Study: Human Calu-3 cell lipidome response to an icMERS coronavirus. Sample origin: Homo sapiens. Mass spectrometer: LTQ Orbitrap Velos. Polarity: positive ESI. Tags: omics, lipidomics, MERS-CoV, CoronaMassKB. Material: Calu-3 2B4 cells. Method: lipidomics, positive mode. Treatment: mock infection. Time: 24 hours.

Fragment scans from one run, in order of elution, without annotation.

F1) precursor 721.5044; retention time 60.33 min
m/z:183.985; h:100 | m/z:184.962; h:19 | m/z:185.953; h:4 | m/z:359.318; h:2 | m/z:364.278; h:9 | m/z:483.514; h:2 | m/z:581.597; h:2 | m/z:598.700; h:2 | m/z:623.691; h:2 | m/z:624.651; h:3 | m/z:663.629; h:4 | m/z:679.546; h:4 | m/z:703.738; h:6 | m/z:704.683; h:8 | m/z:705.577; h:5

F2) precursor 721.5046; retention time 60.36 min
m/z:184.026; h:100 | m/z:184.979; h:11 | m/z:580.741; h:4 | m/z:623.669; h:3 | m/z:702.787; h:2 | m/z:703.755; h:4

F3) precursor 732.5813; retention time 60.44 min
m/z:184.073; h:100 | m/z:267.288; h:2 | m/z:339.290; h:17 | m/z:340.293; h:28 | m/z:341.296; h:17 | m/z:364.262; h:8 | m/z:365.265; h:11 | m/z:366.267; h:6 | m/z:367.321; h:39 | m/z:368.324; h:73 | m/z:369.327; h:53 | m/z:392.292; h:3 | m/z:393.296; h:5 | m/z:394.299; h:3 | m/z:714.570; h:2

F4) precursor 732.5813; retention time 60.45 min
m/z:184.029; h:23 | m/z:267.279; h:3 | m/z:339.333; h:6 | m/z:340.337; h:10 | m/z:341.336; h:6 | m/z:364.321; h:72 | m/z:365.307; h:100 | m/z:366.306; h:51 | m/z:367.378; h:19 | m/z:368.376; h:32 | m/z:369.374; h:23 | m/z:392.354; h:25 | m/z:393.347; h:40 | m/z:394.344; h:26 | m/z:419.379; h:3 | m/z:591.603; h:5 | m/z:713.702; h:6 | m/z:714.685; h:38

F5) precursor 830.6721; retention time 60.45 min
m/z:125.000; h:3 | m/z:184.073; h:100 | m/z:185.077; h:16 | m/z:186.078; h:5 | m/z:385.274; h:14 | m/z:446.340; h:4

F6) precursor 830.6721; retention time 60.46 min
m/z:183.950; h:13 | m/z:184.951; h:3 | m/z:385.266; h:22 | m/z:446.350; h:100 | m/z:631.703; h:2 | m/z:645.626; h:4 | m/z:689.687; h:2 | m/z:812.666; h:14

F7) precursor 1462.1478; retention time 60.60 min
m/z:340.305; h:17 | m/z:364.449; h:23 | m/z:365.370; h:22 | m/z:392.381; h:20 | m/z:393.366; h:26 | m/z:394.415; h:22 | m/z:589.761; h:21 | m/z:590.844; h:17 | m/z:591.829; h:15 | m/z:684.447; h:13 | m/z:729.878; h:11 | m/z:730.755; h:44 | m/z:731.688; h:100 | m/z:732.720; h:49 | m/z:772.816; h:21 | m/z:873.472; h:12 | m/z:954.990; h:25 | m/z:983.152; h:22

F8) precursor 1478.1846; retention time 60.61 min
m/z:605.759; h:33 | m/z:606.781; h:15 | m/z:706.696; h:96 | m/z:718.731; h:36 | m/z:730.537; h:16 | m/z:732.774; h:34 | m/z:748.756; h:63 | m/z:760.752; h:37 | m/z:772.825; h:100 | m/z:774.686; h:59 | m/z:775.852; h:20 | m/z:786.863; h:34 | m/z:787.755; h:38 | m/z:1302.208; h:14 | m/z:1436.208; h:24 | m/z:1459.579; h:15 | m/z:1460.562; h:23 | m/z:1478.185; h:54

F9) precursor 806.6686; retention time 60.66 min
m/z:184.029; h:39 | m/z:385.335; h:19 | m/z:386.327; h:29 | m/z:387.349; h:17 | m/z:389.383; h:32 | m/z:390.332; h:7 | m/z:392.348; h:62 | m/z:415.404; h:36 | m/z:417.445; h:4 | m/z:418.395; h:100 | m/z:420.388; h:68 | m/z:421.402; h:99 | m/z:422.388; h:56 | m/z:607.768; h:7 | m/z:665.718; h:12 | m/z:762.738; h:4 | m/z:787.788; h:7 | m/z:788.725; h:49

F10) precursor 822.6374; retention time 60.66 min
m/z:125.000; h:4 | m/z:184.073; h:100 | m/z:822.644; h:66

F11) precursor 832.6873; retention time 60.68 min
m/z:184.013; h:38 | m/z:185.062; h:5 | m/z:385.329; h:13 | m/z:386.330; h:25 | m/z:387.417; h:15 | m/z:390.365; h:2 | m/z:446.423; h:64 | m/z:447.409; h:100 | m/z:448.456; h:61 | m/z:633.701; h:14 | m/z:647.735; h:14 | m/z:663.688; h:2 | m/z:691.828; h:4 | m/z:773.068; h:3 | m/z:773.689; h:16 | m/z:774.831; h:4 | m/z:814.766; h:27

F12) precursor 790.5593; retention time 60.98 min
m/z:183.995; h:100 | m/z:184.982; h:25 | m/z:185.999; h:7 | m/z:605.660; h:44 | m/z:649.576; h:4 | m/z:731.666; h:4 | m/z:747.581; h:17 | m/z:771.759; h:4 | m/z:772.757; h:4

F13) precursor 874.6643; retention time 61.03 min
m/z:184.007; h:100 | m/z:492.507; h:12 | m/z:564.594; h:4 | m/z:688.804; h:2 | m/z:689.802; h:34 | m/z:733.753; h:7 | m/z:814.602; h:19 | m/z:815.758; h:9 | m/z:856.709; h:9

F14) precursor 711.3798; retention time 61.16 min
m/z:319.339; h:14 | m/z:337.364; h:45 | m/z:340.024; h:14 | m/z:441.396; h:4 | m/z:442.328; h:6 | m/z:564.723; h:6 | m/z:565.655; h:100 | m/z:586.642; h:6 | m/z:587.628; h:48 | m/z:590.654; h:12 | m/z:591.668; h:29 | m/z:612.596; h:14 | m/z:613.666; h:16 | m/z:692.758; h:3 | m/z:694.217; h:34

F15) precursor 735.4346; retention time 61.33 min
m/z:183.970; h:49 | m/z:185.064; h:4 | m/z:321.972; h:28 | m/z:361.375; h:35 | m/z:371.063; h:2 | m/z:379.346; h:100 | m/z:495.414; h:2 | m/z:589.592; h:10 | m/z:592.649; h:4 | m/z:593.644; h:16 | m/z:594.622; h:15 | m/z:611.602; h:17 | m/z:615.585; h:4 | m/z:637.646; h:7 | m/z:716.658; h:3 | m/z:718.245; h:36

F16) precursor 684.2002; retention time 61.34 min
m/z:147.066; h:9 | m/z:149.045; h:27 | m/z:207.032; h:10 | m/z:221.085; h:43 | m/z:223.064; h:6 | m/z:225.043; h:25 | m/z:239.095; h:14 | m/z:266.999; h:9 | m/z:281.051; h:17 | m/z:285.010; h:16 | m/z:299.062; h:11 | m/z:341.018; h:100 | m/z:355.070; h:68 | m/z:359.029; h:68 | m/z:400.984; h:16 | m/z:418.995; h:4 | m/z:429.089; h:41 | m/z:475.003; h:7

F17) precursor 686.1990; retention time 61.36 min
m/z:149.045; h:36 | m/z:221.085; h:71 | m/z:223.080; h:19 | m/z:225.043; h:36 | m/z:281.051; h:22 | m/z:341.018; h:87 | m/z:342.018; h:52 | m/z:343.016; h:100 | m/z:355.070; h:74 | m/z:356.071; h:45 | m/z:357.068; h:85 | m/z:359.029; h:64 | m/z:360.029; h:35 | m/z:361.026; h:65 | m/z:402.983; h:19 | m/z:429.088; h:51 | m/z:430.090; h:39 | m/z:431.087; h:100

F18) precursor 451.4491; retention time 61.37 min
m/z:359.433; h:5 | m/z:377.437; h:14 | m/z:379.442; h:3 | m/z:397.446; h:100

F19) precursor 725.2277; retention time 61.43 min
m/z:361.331; h:28 | m/z:362.342; h:18 | m/z:364.292; h:100 | m/z:365.302; h:38 | m/z:578.628; h:4 | m/z:579.709; h:7 | m/z:600.642; h:14 | m/z:601.670; h:10 | m/z:605.738; h:6 | m/z:626.865; h:6 | m/z:627.671; h:10 | m/z:666.560; h:30 | m/z:667.680; h:6 | m/z:681.567; h:45 | m/z:682.601; h:26 | m/z:689.792; h:4 | m/z:706.616; h:20 | m/z:707.621; h:26

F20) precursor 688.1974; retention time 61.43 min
m/z:149.045; h:35 | m/z:221.085; h:41 | m/z:223.081; h:35 | m/z:225.043; h:23 | m/z:341.018; h:33 | m/z:342.018; h:36 | m/z:343.016; h:100 | m/z:344.016; h:41 | m/z:345.013; h:35 | m/z:356.071; h:21 | m/z:357.068; h:63 | m/z:359.062; h:27 | m/z:360.029; h:23 | m/z:361.026; h:74 | m/z:362.027; h:22 | m/z:363.024; h:30 | m/z:431.087; h:30 | m/z:433.085; h:26

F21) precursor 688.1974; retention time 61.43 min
m/z:341.133; h:5 | m/z:342.092; h:6 | m/z:343.140; h:18 | m/z:344.083; h:6 | m/z:345.050; h:7 | m/z:355.118; h:7 | m/z:356.106; h:8 | m/z:357.123; h:21 | m/z:358.132; h:10 | m/z:359.110; h:10 | m/z:361.051; h:3 | m/z:429.158; h:18 | m/z:430.166; h:25 | m/z:431.146; h:100 | m/z:432.152; h:57 | m/z:433.161; h:89 | m/z:447.182; h:4 | m/z:671.633; h:5

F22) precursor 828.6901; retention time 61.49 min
m/z:95.085; h:3 | m/z:120.966; h:20 | m/z:121.101; h:2 | m/z:125.000; h:3 | m/z:145.998; h:5 | m/z:164.009; h:27 | m/z:176.993; h:2 | m/z:184.073; h:100 | m/z:185.077; h:5 | m/z:335.331; h:9 | m/z:463.223; h:3 | m/z:473.301; h:3 | m/z:489.238; h:12 | m/z:648.629; h:6 | m/z:665.588; h:4 | m/z:687.569; h:24 | m/z:705.580; h:4 | m/z:785.546; h:24

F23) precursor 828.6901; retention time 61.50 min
m/z:183.987; h:9 | m/z:442.360; h:7 | m/z:468.369; h:2 | m/z:507.273; h:3 | m/z:629.636; h:5 | m/z:665.828; h:3 | m/z:666.722; h:86 | m/z:687.643; h:16 | m/z:705.648; h:9 | m/z:785.622; h:100 | m/z:786.305; h:3 | m/z:810.756; h:5 | m/z:828.685; h:8

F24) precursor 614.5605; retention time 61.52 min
m/z:264.270; h:4 | m/z:313.301; h:26 | m/z:314.300; h:44 | m/z:315.297; h:28 | m/z:339.309; h:14 | m/z:340.323; h:38 | m/z:341.400; h:30 | m/z:355.405; h:2 | m/z:357.227; h:4 | m/z:578.758; h:4 | m/z:579.632; h:100 | m/z:595.717; h:6 | m/z:596.687; h:16 | m/z:597.629; h:92

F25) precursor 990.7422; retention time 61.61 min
m/z:406.346; h:8 | m/z:407.352; h:8 | m/z:550.591; h:8 | m/z:648.818; h:29 | m/z:706.405; h:9 | m/z:796.865; h:14 | m/z:810.908; h:14 | m/z:828.750; h:23 | m/z:850.909; h:15 | m/z:858.897; h:8 | m/z:910.329; h:8 | m/z:930.890; h:15 | m/z:931.841; h:9 | m/z:933.027; h:10 | m/z:937.033; h:8 | m/z:956.020; h:12 | m/z:972.743; h:100 | m/z:973.773; h:15

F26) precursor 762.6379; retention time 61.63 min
m/z:183.966; h:100 | m/z:184.925; h:11 | m/z:185.957; h:2 | m/z:322.382; h:5 | m/z:577.591; h:4 | m/z:663.539; h:5 | m/z:664.609; h:3

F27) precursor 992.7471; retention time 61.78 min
m/z:309.320; h:8 | m/z:635.756; h:8 | m/z:650.573; h:19 | m/z:659.694; h:14 | m/z:692.541; h:12 | m/z:731.743; h:9 | m/z:798.824; h:14 | m/z:810.664; h:12 | m/z:838.869; h:9 | m/z:852.718; h:8 | m/z:904.921; h:9 | m/z:922.097; h:8 | m/z:932.792; h:12 | m/z:933.855; h:10 | m/z:934.823; h:13 | m/z:956.962; h:8 | m/z:974.925; h:100 | m/z:975.965; h:34

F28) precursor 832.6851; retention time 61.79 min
m/z:184.078; h:3 | m/z:361.286; h:8 | m/z:387.283; h:29 | m/z:446.363; h:100 | m/z:472.388; h:71 | m/z:633.625; h:8 | m/z:647.654; h:7 | m/z:691.595; h:7 | m/z:773.533; h:4 | m/z:774.661; h:5 | m/z:789.669; h:4 | m/z:814.684; h:21

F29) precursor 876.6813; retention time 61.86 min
m/z:184.000; h:100 | m/z:564.495; h:4 | m/z:693.681; h:4 | m/z:734.746; h:3 | m/z:735.752; h:30 | m/z:794.779; h:4 | m/z:816.739; h:7 | m/z:817.659; h:6 | m/z:818.840; h:3 | m/z:858.746; h:4

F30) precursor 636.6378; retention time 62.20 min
m/z:266.211; h:2 | m/z:267.311; h:4 | m/z:309.306; h:2 | m/z:454.432; h:5 | m/z:537.397; h:3 | m/z:559.522; h:2 | m/z:576.457; h:6 | m/z:577.466; h:3 | m/z:578.475; h:17 | m/z:579.420; h:2 | m/z:581.299; h:45 | m/z:600.608; h:7 | m/z:601.613; h:4 | m/z:618.675; h:100 | m/z:619.574; h:21
